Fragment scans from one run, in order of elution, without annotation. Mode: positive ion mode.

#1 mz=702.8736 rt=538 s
226.949	100.00
227.949	22.58
314.324	22.99
345.248	20.97
362.924	25.42
365.131	34.67
380.094	27.42
430.913	36.28
498.895	27.42
566.893	31.45
669.995	26.22
690.630	21.78
699.271	22.99
702.872	20.97

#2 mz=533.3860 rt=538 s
158.966	38.30
226.949	100.00
412.357	38.30
464.352	41.50
465.359	46.82
465.383	69.14
466.368	67.00
496.424	40.41
511.382	46.82
529.539	55.32
531.362	47.86
531.398	41.50
531.566	39.34
531.861	55.32

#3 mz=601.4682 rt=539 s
158.962	9.70
189.094	12.71
266.169	9.93
286.241	8.54
317.151	10.85
328.905	8.54
465.372	12.71
565.457	9.70
582.455	13.62
583.272	9.47
598.415	10.63
598.432	13.39
599.930	12.01
601.463	100.00

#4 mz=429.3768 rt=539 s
121.101	5.80
121.977	4.83
133.106	6.44
141.067	5.47
157.105	9.66
159.120	6.54
225.164	4.72
226.949	21.35
294.930	4.72
327.218	6.54
362.932	8.04
380.468	5.80
427.320	5.69
429.374	100.00

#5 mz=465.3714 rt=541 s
97.060	11.20
251.158	10.40
275.052	10.93
326.880	9.60
342.913	11.47
423.327	9.06
425.325	12.81
446.654	13.33
447.429	11.73
449.367	9.87
453.346	12.27
462.350	12.27
463.344	21.86
465.371	100.00

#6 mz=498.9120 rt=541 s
158.961	16.28
195.102	31.05
198.091	19.70
226.951	100.00
264.167	15.53
308.919	15.91
345.990	16.66
355.258	18.95
362.936	35.23
364.015	14.39
373.894	17.42
466.334	14.77
496.291	19.70
497.365	57.18

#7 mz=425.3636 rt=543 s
93.070	8.68
146.963	4.34
152.986	6.82
187.082	8.06
323.265	8.89
323.304	10.53
328.817	8.47
339.308	6.20
342.811	8.47
377.893	8.06
379.295	6.20
396.772	8.68
422.342	6.20
425.360	100.00

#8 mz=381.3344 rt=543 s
147.939	7.69
185.823	15.38
242.927	12.61
266.899	13.84
276.131	11.69
312.013	10.77
338.188	8.00
340.174	4.00
381.333	100.00

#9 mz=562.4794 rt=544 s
226.952	37.08
247.205	27.42
249.733	29.83
289.177	35.47
317.171	29.83
362.924	100.00
366.028	28.22
430.904	37.92
492.365	30.64
525.461	37.92
559.395	61.28
559.478	29.03
560.395	27.42
560.854	34.67

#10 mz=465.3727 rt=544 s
158.961	10.88
191.075	9.24
221.184	6.16
226.955	7.60
400.822	9.86
419.394	6.98
442.736	6.57
445.294	7.18
448.863	7.18
461.867	7.39
463.307	9.03
463.355	12.52
463.404	11.71
465.369	100.00

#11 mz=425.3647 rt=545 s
159.117	91.31
222.109	95.62
231.139	45.65
233.195	97.85
242.834	69.54
262.060	97.85
280.191	58.69
297.319	56.50
345.307	39.12
357.270	41.31
411.924	89.15
421.782	84.77
423.323	100.00

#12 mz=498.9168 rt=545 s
158.963	30.49
190.003	15.95
224.933	13.83
226.950	100.00
227.953	14.89
294.934	23.40
342.734	13.83
362.927	56.40
367.336	15.60
373.845	17.37
430.484	14.54
430.909	82.28
496.343	15.95
497.355	13.48

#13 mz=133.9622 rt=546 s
75.962	94.53
106.063	100.00
119.057	74.54
121.091	100.00
122.084	67.26

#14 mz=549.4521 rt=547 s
83.059	53.86
107.056	62.84
178.989	66.65
249.885	53.86
281.273	51.27
295.193	53.86
307.789	55.13
466.828	60.25
517.392	50.00
546.428	100.00
547.293	60.25
547.416	58.98
547.806	55.13
549.451	92.29

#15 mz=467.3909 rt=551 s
122.069	11.49
149.044	9.29
270.264	9.05
275.822	8.31
359.269	9.78
395.198	8.31
395.309	8.31
400.745	14.67
401.304	7.58
463.788	12.23
465.088	7.58
465.146	9.78
465.272	9.53
465.370	100.00

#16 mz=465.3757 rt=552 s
166.166	8.87
202.162	9.11
226.947	12.07
348.957	10.84
391.144	10.35
396.350	7.88
423.314	8.87
446.250	9.85
458.185	7.64
463.267	10.10
463.299	7.64
463.368	10.10
463.406	9.36
465.369	100.00

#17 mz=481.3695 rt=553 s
208.950	9.52
226.943	8.58
253.205	8.77
291.252	10.63
365.277	33.03
366.282	12.50
379.086	10.82
407.293	22.57
423.328	17.54
424.326	16.60
442.306	10.26
479.288	11.76
479.369	13.24
481.363	100.00

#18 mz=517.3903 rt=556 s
99.961	12.34
233.115	68.65
234.114	13.29
243.961	14.56
252.145	14.25
308.211	13.61
338.843	10.44
379.907	12.02
472.437	14.87
496.650	11.71
508.878	15.82
510.932	12.98
515.366	26.27
517.385	100.00

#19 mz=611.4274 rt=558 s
377.102	10.20
395.261	15.08
499.891	10.64
507.126	10.20
589.398	13.53
598.654	14.64
608.461	11.31
608.954	12.63
609.075	11.98
609.409	26.39
609.553	11.75
609.747	13.53
609.888	13.96
611.423	100.00

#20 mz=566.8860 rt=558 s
158.964	37.28
166.199	12.43
226.951	71.19
227.954	12.71
362.923	24.57
430.796	14.40
430.917	100.00
431.915	19.78
550.517	17.24
563.249	14.97
563.476	12.99
563.887	16.38
564.397	14.97
564.898	16.94

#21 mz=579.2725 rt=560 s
105.069	10.86
142.940	8.14
143.128	8.60
158.958	12.67
164.919	100.00
210.922	13.12
442.886	9.05
447.888	8.37
576.357	8.83
576.415	9.73
576.497	15.83
577.084	12.89
577.404	15.61
577.511	17.42

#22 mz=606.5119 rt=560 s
132.982	22.88
143.104	24.46
197.919	23.40
217.045	19.68
273.906	20.21
347.195	22.34
362.931	22.34
391.961	22.88
530.097	34.03
539.842	22.34
561.371	20.21
593.324	30.86
604.405	20.21
606.503	100.00

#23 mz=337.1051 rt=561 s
104.015	11.24
114.087	8.99
128.109	9.55
197.189	10.68
254.806	15.17
256.924	5.06
297.209	6.18
297.968	6.18
321.313	12.65
324.138	5.34
335.127	8.71
335.167	10.96
335.196	9.55
337.102	100.00

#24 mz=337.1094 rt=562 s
90.975	13.67
103.132	5.41
137.130	13.39
181.127	13.11
200.947	5.41
202.997	9.69
268.257	11.68
270.986	11.68
271.957	12.54
277.184	16.81
294.000	11.40
335.194	8.83
335.292	7.12
337.104	100.00

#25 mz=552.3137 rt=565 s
105.069	9.14
109.099	8.79
142.937	75.59
250.275	8.97
325.093	8.44
337.095	9.31
455.368	7.91
511.281	100.00
512.287	22.31
514.289	8.97
529.294	11.95
530.289	14.94
531.474	7.91
550.406	8.44

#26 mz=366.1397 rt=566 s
103.051	12.54
204.796	11.84
223.175	13.93
233.996	14.98
252.876	17.41
270.924	11.50
304.077	16.72
309.169	13.93
331.189	19.51
331.769	14.98
361.144	12.19
364.112	13.24
364.257	14.98
366.139	100.00

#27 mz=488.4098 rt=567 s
156.027	8.12
226.953	21.33
417.324	19.80
419.327	16.25
431.342	19.80
442.160	13.20
448.325	11.17
457.730	20.30
469.239	26.90
477.349	15.73
485.355	14.21
486.279	27.42
486.337	32.50
488.410	100.00

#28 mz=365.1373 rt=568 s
158.964	7.12
173.168	2.39
191.772	2.18
195.857	2.50
226.952	16.86
226.990	2.39
243.097	3.51
281.937	2.45
307.078	2.34
327.734	2.76
341.893	2.18
363.142	2.34
363.256	2.18
365.137	100.00

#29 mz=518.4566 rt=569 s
93.068	14.65
133.098	10.71
226.945	14.65
242.931	11.07
243.953	15.71
341.999	15.71
407.334	13.93
504.860	16.78
515.127	9.28
515.383	27.15
515.436	11.43
515.850	14.28
516.370	9.64
518.459	100.00

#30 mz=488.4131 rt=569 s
198.097	18.42
212.194	19.30
216.920	17.54
216.930	15.36
251.010	17.54
288.773	14.92
301.201	17.54
310.291	14.92
384.014	19.74
400.848	21.06
421.404	16.66
485.364	28.52
486.375	39.92
488.408	100.00

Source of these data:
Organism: Homo sapiens
Acquired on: maXis
Study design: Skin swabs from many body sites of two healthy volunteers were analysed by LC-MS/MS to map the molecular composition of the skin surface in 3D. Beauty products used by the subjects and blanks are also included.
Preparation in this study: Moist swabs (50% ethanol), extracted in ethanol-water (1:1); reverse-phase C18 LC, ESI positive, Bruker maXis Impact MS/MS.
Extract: ethanol-water (1:1)
Method: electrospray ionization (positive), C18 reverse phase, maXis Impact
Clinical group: healthy
Material: skin swab
Title: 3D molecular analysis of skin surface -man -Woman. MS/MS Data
